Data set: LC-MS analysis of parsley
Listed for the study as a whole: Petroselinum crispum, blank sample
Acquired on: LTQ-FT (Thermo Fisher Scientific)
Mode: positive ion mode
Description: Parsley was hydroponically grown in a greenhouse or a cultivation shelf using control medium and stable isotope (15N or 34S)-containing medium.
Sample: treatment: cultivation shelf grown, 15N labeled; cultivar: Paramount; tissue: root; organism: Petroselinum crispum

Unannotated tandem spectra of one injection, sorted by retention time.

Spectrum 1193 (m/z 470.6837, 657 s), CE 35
**above 50% of base peak** 386.788

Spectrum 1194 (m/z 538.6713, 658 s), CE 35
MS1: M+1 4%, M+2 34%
**above 50% of base peak** 454.782
**below 15%** 470.651

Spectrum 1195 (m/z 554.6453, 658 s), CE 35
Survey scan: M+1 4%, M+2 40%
**above 50% of base peak** 470.702

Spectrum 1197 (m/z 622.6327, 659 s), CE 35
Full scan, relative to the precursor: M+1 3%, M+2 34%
**above 50% of base peak** 538.675
**below 15%** 454.819

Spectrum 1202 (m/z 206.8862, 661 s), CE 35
**above 50% of base peak** 143.118,177.058,189.212,191.063
**15-50%** 131.014

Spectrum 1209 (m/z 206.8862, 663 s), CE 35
**above 50% of base peak** 122.781

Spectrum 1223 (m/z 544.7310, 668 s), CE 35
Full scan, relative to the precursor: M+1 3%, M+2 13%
**above 50% of base peak** 460.080,460.696
**15-50%** 458.655
**below 15%** 290.838,292.841,376.722

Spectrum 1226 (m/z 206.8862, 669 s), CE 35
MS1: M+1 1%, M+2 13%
**above 50% of base peak** 122.773

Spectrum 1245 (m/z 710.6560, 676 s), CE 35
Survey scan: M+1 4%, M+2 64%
**above 50% of base peak** 542.537
**15-50%** 626.666,664.513
**below 15%** 625.866

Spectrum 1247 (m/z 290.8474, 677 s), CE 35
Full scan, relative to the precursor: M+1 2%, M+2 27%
**above 50% of base peak** 206.828

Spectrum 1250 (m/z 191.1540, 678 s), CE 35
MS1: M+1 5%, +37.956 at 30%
**above 50% of base peak** 130.938
**15-50%** 60.859
**below 15%** 84.874,122.901

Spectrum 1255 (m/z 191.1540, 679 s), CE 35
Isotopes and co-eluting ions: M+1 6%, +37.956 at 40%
**above 50% of base peak** 130.929
**15-50%** 60.922
**below 15%** 84.894,122.896

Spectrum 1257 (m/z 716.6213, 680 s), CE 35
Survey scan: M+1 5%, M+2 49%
**above 50% of base peak** 670.498
**15-50%** 632.644
**below 15%** 548.677,586.606,632.029

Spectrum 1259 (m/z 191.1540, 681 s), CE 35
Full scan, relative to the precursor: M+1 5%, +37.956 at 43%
**above 50% of base peak** 130.936
**15-50%** 60.864
**below 15%** 85.000

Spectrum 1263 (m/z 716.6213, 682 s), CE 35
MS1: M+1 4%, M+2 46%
**above 50% of base peak** 670.594
**15-50%** 632.509
**below 15%** 548.599,586.614,669.971

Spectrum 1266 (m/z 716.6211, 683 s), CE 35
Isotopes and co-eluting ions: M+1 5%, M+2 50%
**above 50% of base peak** 670.506
**15-50%** 632.681
**below 15%** 548.769,586.467,632.054

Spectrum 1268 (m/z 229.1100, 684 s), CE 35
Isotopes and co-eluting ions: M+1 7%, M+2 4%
**above 50% of base peak** 168.883

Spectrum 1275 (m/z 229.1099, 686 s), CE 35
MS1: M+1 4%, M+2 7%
**above 50% of base peak** 168.916

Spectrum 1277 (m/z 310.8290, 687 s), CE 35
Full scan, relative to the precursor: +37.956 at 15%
**above 50% of base peak** 212.815,292.844
**below 15%** 174.882

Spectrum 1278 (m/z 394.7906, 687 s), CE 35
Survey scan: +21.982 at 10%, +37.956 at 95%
**above 50% of base peak** 250.960,296.013,296.983,348.863,377.088
**15-50%** 261.166,311.072,327.098
**below 15%** 149.105,214.935,223.158,233.001,279.155,289.002,295.127,304.342,322.832,338.869,341.068,350.384,359.209,363.899

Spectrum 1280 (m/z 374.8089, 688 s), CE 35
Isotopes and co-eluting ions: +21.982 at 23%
**above 50% of base peak** 290.788
**15-50%** 282.998,314.932,329.003,357.047
**below 15%** 172.896,179.150,183.067,192.976,210.893,213.178,218.987,221.112,269.045,276.175,277.021,312.819,339.041,356.006

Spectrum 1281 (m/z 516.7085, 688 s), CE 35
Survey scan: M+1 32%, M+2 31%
**above 50% of base peak** 498.911
**15-50%** 370.710,383.204,418.179,419.164,426.836
**below 15%** 335.069,344.883,381.148,434.088,498.017

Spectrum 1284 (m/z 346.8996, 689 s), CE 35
**above 50% of base peak** 212.787
**below 15%** 211.027,329.056

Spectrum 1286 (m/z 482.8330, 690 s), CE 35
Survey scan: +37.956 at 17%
**above 50% of base peak** 348.912
**15-50%** 384.952,465.020
**below 15%** 302.219,346.889,420.962,464.353

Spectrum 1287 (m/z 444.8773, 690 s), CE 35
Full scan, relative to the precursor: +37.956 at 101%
**above 50% of base peak** 426.885
**15-50%** 265.141,310.775,325.224,331.020,339.127,347.053,414.877
**below 15%** 203.102,210.845,315.114

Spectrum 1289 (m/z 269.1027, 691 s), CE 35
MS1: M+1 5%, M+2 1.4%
**above 50% of base peak** 125.004,144.988
**15-50%** 134.972
**below 15%** 106.962,124.154,156.983,176.973,251.106

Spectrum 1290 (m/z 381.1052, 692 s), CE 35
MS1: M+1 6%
**above 50% of base peak** 246.982
**15-50%** 135.005
**below 15%** 363.068

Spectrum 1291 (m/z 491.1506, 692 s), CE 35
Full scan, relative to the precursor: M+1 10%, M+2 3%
**above 50% of base peak** 393.094
**below 15%** 206.956,212.890,311.098,338.332,344.153,355.250,375.121,383.669,384.757,420.122,428.771,447.142,472.760

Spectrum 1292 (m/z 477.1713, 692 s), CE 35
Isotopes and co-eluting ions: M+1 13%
**above 50% of base peak** 343.009,379.076,459.360
**15-50%** 271.247,341.354,347.417,417.020,430.406,440.510,441.270
**below 15%** 254.986,346.389

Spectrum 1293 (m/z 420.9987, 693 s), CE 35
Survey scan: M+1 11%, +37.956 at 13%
**above 50% of base peak** 323.069
**15-50%** 403.010
**below 15%** 248.984

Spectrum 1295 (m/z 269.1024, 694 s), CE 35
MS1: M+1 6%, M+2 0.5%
**above 50% of base peak** 125.041,145.005
**15-50%** 134.914
**below 15%** 106.867,123.918,157.009,177.009,251.157

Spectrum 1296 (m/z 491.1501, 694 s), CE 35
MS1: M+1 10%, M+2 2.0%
**above 50% of base peak** 393.016,412.889,473.119,474.148
**15-50%** 268.195,356.685,362.858,371.132,388.313

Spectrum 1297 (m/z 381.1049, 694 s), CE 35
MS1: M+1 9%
**above 50% of base peak** 247.005
**15-50%** 135.006
**below 15%** 363.062

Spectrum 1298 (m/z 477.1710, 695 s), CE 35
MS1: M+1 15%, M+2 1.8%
**above 50% of base peak** 458.874
**15-50%** 287.170,318.094,343.237,344.130,459.503
**below 15%** 405.057,440.466

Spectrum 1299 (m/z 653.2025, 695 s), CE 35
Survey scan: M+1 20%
**above 50% of base peak** 321.120,338.958
**15-50%** 324.974,501.146,518.815,555.050
**below 15%** 293.252,329.013,356.939,420.974,473.316,483.119,490.849,617.064,635.104

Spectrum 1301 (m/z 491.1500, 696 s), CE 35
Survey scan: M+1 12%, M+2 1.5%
**above 50% of base peak** 268.281,393.200
**15-50%** 326.973,355.234,384.254,394.351,399.264,473.187

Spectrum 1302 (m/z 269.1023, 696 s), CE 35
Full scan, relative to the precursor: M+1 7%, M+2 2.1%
**above 50% of base peak** 125.000,144.929
**below 15%** 135.017,157.027,182.073,251.090

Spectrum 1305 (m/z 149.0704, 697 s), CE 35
**above 50% of base peak** 130.893

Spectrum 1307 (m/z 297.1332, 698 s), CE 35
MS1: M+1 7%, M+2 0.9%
**above 50% of base peak** 148.946
**below 15%** 130.993,281.133

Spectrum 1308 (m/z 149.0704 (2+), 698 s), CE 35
**above 50% of base peak** 130.884
